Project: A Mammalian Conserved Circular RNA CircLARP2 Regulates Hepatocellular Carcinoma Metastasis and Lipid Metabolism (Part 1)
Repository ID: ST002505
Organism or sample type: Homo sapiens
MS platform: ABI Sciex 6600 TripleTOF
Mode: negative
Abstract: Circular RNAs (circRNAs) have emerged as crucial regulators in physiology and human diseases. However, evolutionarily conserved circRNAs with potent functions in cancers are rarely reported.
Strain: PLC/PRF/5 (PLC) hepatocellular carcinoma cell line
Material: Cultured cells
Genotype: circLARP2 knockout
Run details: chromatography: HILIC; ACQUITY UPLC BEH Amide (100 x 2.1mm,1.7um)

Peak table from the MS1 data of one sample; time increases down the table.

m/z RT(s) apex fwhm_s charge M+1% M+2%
892.607 139 2.0e3 5 1 56 -
220.084 139 1.2e3 7 - - -
411.268 139 1.2e3 15 1 34 -
776.559 140 7.4e3 13 - - -
857.521 140 1.8e3 37 1 52 -
864.577 141 7.8e3 4 1 55 -
778.575 141 3.4e3 4 1 42 -
826.599 141 2.5e3 4 - - -
859.535 141 1.5e3 39 1 53 -
773.536 141 9.9e3 6 - - -
802.583 141 6.4e3 8 - - -
866.594 141 4.9e3 5 1 49 -
752.557 141 3.5e3 6 1 46 -
754.571 141 2.9e3 5 - - -
828.610 141 2.7e3 4 1 48 -
506.323 141 2.5e3 22 - - -
861.551 141 1.9e3 37 1 79 -
833.509 141 1.3e3 6 1 82 -
840.574 142 7.6e3 4 1 44 -
728.559 142 7.4e3 4 1 45 -
803.599 142 3.7e3 7 - - -
800.579 142 2.5e3 4 - - -
868.608 142 2.4e3 5 1 58 57
580.362 142 2.0e3 24 - - -
838.566 142 2.0e3 8 - - -
798.603 142 1.5e3 5 1 50 -
842.592 143 8.0e3 5 1 49 -
830.603 143 4.4e3 7 1 62 62
847.594 143 4.0e3 7 - - -
327.231 143 2.2e3 8 - - -
838.558 143 1.8e3 6 - - -
784.589 143 1.4e3 5 - - -
756.556 143 5.1e3 6 1 52 -
721.500 143 4.0e3 7 - - -
256.093 143 3.5e3 10 - - -
725.520 143 3.1e3 7 - - -
436.283 143 2.3e3 13 - - -
233.153 143 2.0e3 27 - - -
509.285 143 1.6e3 6 - - -
758.571 144 3.9e3 7 1 51 -
61.018 144 3.9e3 97 - - -
786.515 144 1.7e3 7 - - -
345.152 144 1.4e3 9 - - -
821.569 145 7.4e3 7 1 42 16
794.543 145 6.9e3 5 1 45 25
760.516 145 4.4e3 6 - - -
281.248 145 2.6e3 8 - - -
233.157 145 2.3e3 25 - - -
814.561 145 2.3e3 6 - - -
267.171 145 2.1e3 12 - - -
664.421 145 1.4e3 5 1 47 -
807.557 145 1.3e3 6 - - -
726.546 146 8.2e3 8 1 49 -
777.564 146 3.7e3 11 1 77 35
498.287 146 2.4e3 13 - - -
524.277 146 1.9e3 14 - - -
124.051 146 1.7e3 9 - - -
733.505 146 1.1e3 12 - - -
702.540 146 7.8e3 5 - - -
793.541 146 7.5e3 6 - - -
698.512 146 6.6e3 5 1 70 -
737.500 146 2.5e3 4 - - -
671.467 146 2.3e3 7 - - -
645.453 146 1.8e3 6 1 53 -
253.216 146 1.4e3 5 - - -
780.538 146 1.4e3 7 - - -
704.468 146 1.1e3 4 - - -
301.158 147 5.8e3 12 - - -
729.533 147 3.1e3 5 - - -
478.293 147 2.0e3 20 - - -
500.275 147 1.4e3 12 1 34 -
159.101 147 1.2e3 10 - - -
253.213 147 1.1e3 5 - - -
690.510 148 9.5e3 5 1 51 15
672.496 148 6.6e3 5 - - -
704.531 148 2.0e3 5 1 45 -
219.173 148 1.1e3 10 - - -
704.522 148 1.9e3 7 - - -
117.055 148 1.9e3 8 - - -
147.045 149 4.5e3 23 - - -
480.307 149 2.6e3 12 - - -
712.491 149 2.3e3 8 - - -
676.494 149 1.4e3 5 - - -
799.492 149 1.4e3 5 1 71 -
662.477 150 4.1e3 5 1 43 -
119.050 150 1.7e3 21 - - -
827.519 150 1.4e3 7 1 52 26
799.482 150 1.2e3 7 - - -
180.030 150 1.1e3 6 - - -
686.478 150 2.6e3 4 - - -
554.346 150 1.7e3 18 - - -
232.046 150 1.4e3 11 - - -
801.504 150 1.1e3 6 - - -
480.310 152 2.1e3 10 1 30 -
288.142 152 1.8e3 9 - - -
214.143 152 1.2e3 8 - - -
450.094 152 1.4e3 6 - - -
141.016 153 4.2e3 57 - - -
128.009 153 2.1e3 6 - - -
199.170 153 1.1e3 17 - - -
355.074 154 2.3e3 8 1 21 11
484.089 154 1.4e3 5 - - -
126.001 154 1.3e3 8 - - -
398.038 154 1.2e3 7 - - -
689.172 155 7.5e3 7 1 35 16
415.093 155 5.2e3 8 1 23 10
171.059 155 2.3e3 12 - - -
443.086 155 1.4e3 8 1 36 -
391.051 155 5.0e3 7 1 21 40
74.006 155 4.5e3 8 - - -
334.097 156 3.1e3 8 - - -
599.146 157 1.7e3 7 1 32 -
135.045 158 2.6e3 14 - - -
409.128 158 1.4e3 6 1 28 -
708.448 158 3.3e3 4 1 38 -
325.067 158 2.4e3 8 - - -
331.079 158 2.3e3 5 - - -
187.041 158 1.4e3 23 - - -
200.056 159 8.4e3 7 1 8 -
306.057 159 5.3e3 6 1 9 -
111.019 159 3.8e3 12 - - -
634.411 159 2.8e3 7 1 35 -
325.063 159 2.4e3 7 - - -
487.129 159 1.1e3 5 - - -
131.071 160 3.7e3 37 - - -
152.034 160 2.1e3 15 - - -
509.113 160 1.7e3 4 1 27 -
347.048 160 1.7e3 6 - - -
353.052 160 1.6e3 16 - - -
328.039 160 1.3e3 5 - - -
495.118 161 1.4e3 7 1 26 -
146.965 161 1.2e3 12 - - -
301.023 161 1.1e3 6 - - -
217.002 161 1.7e3 18 - - -
234.097 162 1.2e3 5 - - -
761.582 163 4.2e3 10 - - -
301.157 163 4.4e3 4 - - -
267.173 163 1.2e3 10 - - -
135.893 164 2.2e3 5 - - -
268.803 164 1.4e3 10 - - -
608.354 164 1.1e3 6 - - -
270.799 164 1.1e3 6 - - -
534.319 165 2.3e3 5 - - -
112.051 166 6.8e3 10 - - -
518.147 166 3.7e3 8 - - -
394.120 166 2.0e3 10 - - -
508.298 166 1.3e3 3 - - -
183.004 166 1.2e3 55 - - -
326.108 166 4.2e3 10 - - -
259.112 166 2.7e3 6 - - -
135.895 166 2.5e3 18 - - -
315.087 166 1.7e3 16 - - -
322.100 166 1.4e3 8 - - -
321.093 167 7.5e3 12 - - -
213.015 167 4.2e3 15 - - -
552.281 167 3.8e3 4 - - -
270.074 167 3.1e3 7 - - -
182.153 167 1.3e3 6 - - -
346.071 167 1.2e3 4 - - -
673.538 167 1.1e3 7 - - -
333.090 168 9.5e3 7 - - -
289.102 168 4.1e3 7 - - -
157.121 168 3.1e3 4 - - -
301.123 168 3.1e3 6 - - -
528.278 168 3.0e3 3 - - -
290.104 168 2.1e3 5 - - -
225.127 168 2.0e3 9 - - -
197.095 168 1.8e3 7 - - -
440.139 168 1.5e3 9 - - -
450.208 168 1.4e3 7 - - -
255.112 168 4.9e3 4 1 17 -
226.144 168 3.5e3 4 - - -
135.048 168 2.9e3 13 - - -
329.189 168 1.5e3 11 - - -
686.541 168 1.4e3 8 - - -
497.161 168 1.3e3 5 - - -
265.147 168 1.1e3 7 - - -
406.153 168 1.1e3 5 - - -
452.123 169 6.1e3 10 1 23 -
203.111 169 3.8e3 6 - - -
225.123 169 2.5e3 5 - - -
507.289 169 1.3e3 5 - - -
228.065 170 2.5e3 7 - - -
451.125 170 1.9e3 7 - - -
249.078 170 1.8e3 4 - - -
215.015 170 1.7e3 12 - - -
671.215 170 1.4e3 7 - - -
395.136 170 7.9e3 9 - - -
237.093 170 3.7e3 5 - - -
306.070 170 3.4e3 5 - - -
244.098 170 3.0e3 5 - - -
301.120 170 3.0e3 4 - - -
157.123 170 2.7e3 8 - - -
186.055 170 1.7e3 14 - - -
246.100 170 1.2e3 7 - - -
324.086 171 8.2e3 10 - - -
479.155 171 3.4e3 2 - - -
740.541 171 3.1e3 3 - - -
847.641 171 1.8e3 2 - - -
228.062 171 1.8e3 8 - - -
795.633 171 1.7e3 5 - - -
217.043 171 1.7e3 6 - - -
398.145 171 1.5e3 6 - - -
177.043 171 1.5e3 7 - - -
150.059 171 1.4e3 9 - - -
317.144 171 1.3e3 4 - - -
796.646 171 1.2e3 6 - - -
711.516 171 1.1e3 9 - - -
158.060 172 4.5e3 11 - - -
355.071 172 4.2e3 5 - - -
323.106 172 2.6e3 4 - - -
797.655 172 2.5e3 7 1 40 -
343.087 172 2.4e3 7 - - -
327.130 172 2.4e3 7 - - -
331.135 172 2.1e3 6 - - -
164.837 172 1.7e3 30 - - -
233.025 172 1.6e3 7 - - -
373.102 172 1.6e3 7 - - -
226.021 172 1.3e3 6 - - -
130.891 172 1.2e3 9 - - -
406.145 172 1.1e3 5 - - -
207.014 172 7.1e3 5 - - -
452.118 172 6.1e3 7 1 34 13
206.015 172 2.3e3 7 - - -
422.126 172 1.8e3 11 - - -
370.060 172 1.7e3 14 - - -
231.026 172 1.6e3 17 - - -
526.178 172 1.4e3 6 - - -
132.900 172 1.3e3 21 - - -
146.864 172 1.2e3 8 - - -
770.628 172 1.2e3 3 - - -
318.088 172 1.2e3 4 - - -
347.244 172 1.1e3 6 - - -
406.039 173 7.4e3 12 1 35 -
163.006 173 4.4e3 6 - - -
211.109 173 4.0e3 11 - - -
229.137 173 2.9e3 10 - - -
500.106 173 2.8e3 9 - - -
422.132 173 2.3e3 6 - - -
334.107 173 2.1e3 7 - - -
325.089 173 2.0e3 6 - - -
451.130 173 1.7e3 7 - - -
414.069 173 1.7e3 10 - - -
597.304 173 1.5e3 21 - - -
228.018 173 1.3e3 5 - - -
147.047 173 1.3e3 13 - - -
413.069 173 1.1e3 5 - - -
499.288 174 4.9e3 6 - - -
273.129 174 3.4e3 3 - - -
224.027 174 3.2e3 6 - - -
168.069 174 1.9e3 4 - - -
354.070 174 1.7e3 4 - - -
96.961 174 1.1e3 8 - - -
713.563 174 3.6e3 4 - - -
511.304 174 3.2e3 4 - - -
323.101 174 3.2e3 8 - - -
245.097 174 2.5e3 15 - - -
763.550 174 2.0e3 5 - - -
765.564 174 1.7e3 4 - - -
796.500 174 1.3e3 7 - - -
542.335 174 1.2e3 5 - - -
197.961 174 1.2e3 4 - - -
448.038 174 1.2e3 12 - - -
328.999 174 1.1e3 7 - - -
432.312 174 1.1e3 7 - - -
398.033 175 3.4e3 26 1 23 -
887.570 175 2.7e3 6 - - -
745.502 175 2.3e3 6 1 66 40
715.576 175 2.1e3 6 - - -
335.107 175 2.0e3 11 - - -
742.539 175 1.8e3 6 - - -
701.564 175 1.6e3 5 1 63 -
421.133 175 1.3e3 8 - - -
391.072 175 1.3e3 6 - - -
329.121 175 1.1e3 7 - - -
761.589 176 6.6e3 4 1 57 -
408.036 176 2.5e3 9 - - -
180.033 176 1.8e3 26 - - -
797.496 176 1.7e3 5 - - -
833.524 176 1.4e3 7 - - -
678.464 176 1.1e3 4 - - -
219.176 176 1.1e3 13 - - -
723.520 176 6.3e3 3 1 49 45
227.013 176 5.2e3 13 - - -
190.038 176 2.7e3 17 - - -
206.080 176 2.4e3 14 - - -
857.513 176 2.1e3 6 - - -
495.271 176 1.3e3 6 - - -
137.036 176 1.1e3 5 - - -
138.020 176 1.1e3 5 - - -
310.989 176 1.1e3 7 - - -
524.284 177 4.0e3 7 - - -
492.343 177 3.7e3 7 1 30 -
405.044 177 1.7e3 9 - - -
218.092 177 1.6e3 23 - - -
197.958 177 1.3e3 22 - - -
257.109 177 1.3e3 6 - - -
349.087 177 1.2e3 8 - - -
363.074 177 1.1e3 14 - - -
229.134 178 3.5e3 4 - - -
258.920 178 2.1e3 16 1 28 -
233.091 178 1.3e3 9 - - -
940.569 178 1.6e3 4 - - -
490.327 178 1.5e3 6 - - -
478.155 178 1.3e3 12 - - -
337.122 179 3.8e3 7 - - -
528.311 179 2.0e3 5 - - -
97.004 180 6.2e3 6 1 12 -
479.148 180 4.9e3 10 - - -
140.010 180 4.0e3 6 1 12 -
401.162 180 3.7e3 5 - - -
303.133 180 1.4e3 5 - - -
193.013 180 1.2e3 5 - - -
198.955 180 4.6e3 25 - - -
557.320 180 4.0e3 6 - - -
514.304 180 2.8e3 8 - - -
390.101 180 2.2e3 8 - - -
516.304 180 1.3e3 6 - - -
317.115 180 1.2e3 9 - - -
580.363 180 1.1e3 6 - - -
331.077 181 2.5e3 7 - - -
294.086 181 2.2e3 10 - - -
417.125 181 1.3e3 5 - - -
602.301 183 4.5e3 4 1 29 51
894.574 183 3.6e3 4 1 49 -
164.058 183 2.5e3 9 - - -
860.610 183 1.4e3 4 - - -
236.084 184 9.4e3 4 - - -
552.313 184 7.1e3 4 1 37 -
119.036 184 4.9e3 15 1 9 -
359.078 184 3.7e3 10 - - -
554.319 184 3.1e3 4 - - -
347.246 184 2.2e3 4 - - -
882.578 184 1.4e3 6 - - -
353.050 184 1.3e3 5 - - -
534.358 184 1.1e3 4 - - -
464.313 185 8.3e3 8 1 25 -
868.557 185 2.5e3 4 1 59 57
578.303 185 2.3e3 4 1 43 -
303.137 185 2.3e3 7 - - -
528.292 186 5.3e3 4 1 33 -
371.256 186 5.0e3 4 1 23 -
328.118 186 3.9e3 4 - - -
527.297 186 1.3e3 10 - - -
501.283 186 3.2e3 4 - - -
318.092 187 6.8e3 5 1 18 -
494.241 187 3.9e3 4 - - -
305.055 187 2.6e3 6 - - -
498.259 187 2.0e3 5 1 25 -
544.317 187 1.5e3 5 - - -
494.324 187 1.3e3 7 - - -
504.307 188 4.2e3 4 - - -
220.064 188 3.9e3 7 1 16 -
343.086 188 3.9e3 4 1 26 42
310.117 188 2.1e3 8 - - -
538.258 188 1.7e3 13 - - -
542.304 188 1.6e3 6 - - -
505.319 188 1.2e3 4 - - -
492.314 188 2.3e3 4 1 30 -
333.106 188 1.7e3 8 - - -
209.058 188 1.3e3 5 - - -
99.925 189 3.0e3 39 - - -
579.390 189 1.3e3 5 1 39 -
466.296 190 1.5e3 6 - - -
157.123 190 1.1e3 24 - - -
92.928 191 5.8e3 25 - - -
250.060 191 5.2e3 12 - - -
94.924 191 4.1e3 26 - - -
154.062 191 2.9e3 43 - - -
584.237 191 1.3e3 5 - - -
190.036 192 2.7e3 29 - - -
252.057 192 1.8e3 11 - - -
162.839 192 1.8e3 44 - - -
516.319 192 1.2e3 3 - - -
220.101 192 3.9e3 10 - - -
294.132 192 3.8e3 6 - - -
409.343 193 4.1e3 7 1 26 13
294.136 193 3.3e3 4 - - -
332.079 193 3.2e3 8 - - -
352.224 193 1.3e3 5 - - -
334.073 193 1.2e3 5 - - -
262.091 193 1.1e3 5 - - -
237.094 194 9.3e3 7 1 12 -
436.952 194 6.2e3 6 1 15 10
332.075 194 3.3e3 8 - - -
536.253 194 3.0e3 10 - - -
630.389 194 2.2e3 3 1 42 -
231.081 195 4.6e3 10 - - -
197.092 195 3.3e3 15 - - -
141.980 195 3.8e3 9 - - -
806.498 195 3.2e3 11 - - -
476.281 195 1.9e3 11 - - -
140.983 195 1.8e3 3 - - -
383.328 195 1.8e3 5 1 18 -
897.549 196 6.2e3 4 1 58 -
367.130 196 3.0e3 4 - - -
757.506 196 1.3e3 3 - - -
510.238 196 1.3e3 3 - - -
899.564 197 7.6e3 4 1 45 -
943.512 197 5.0e3 5 1 57 57
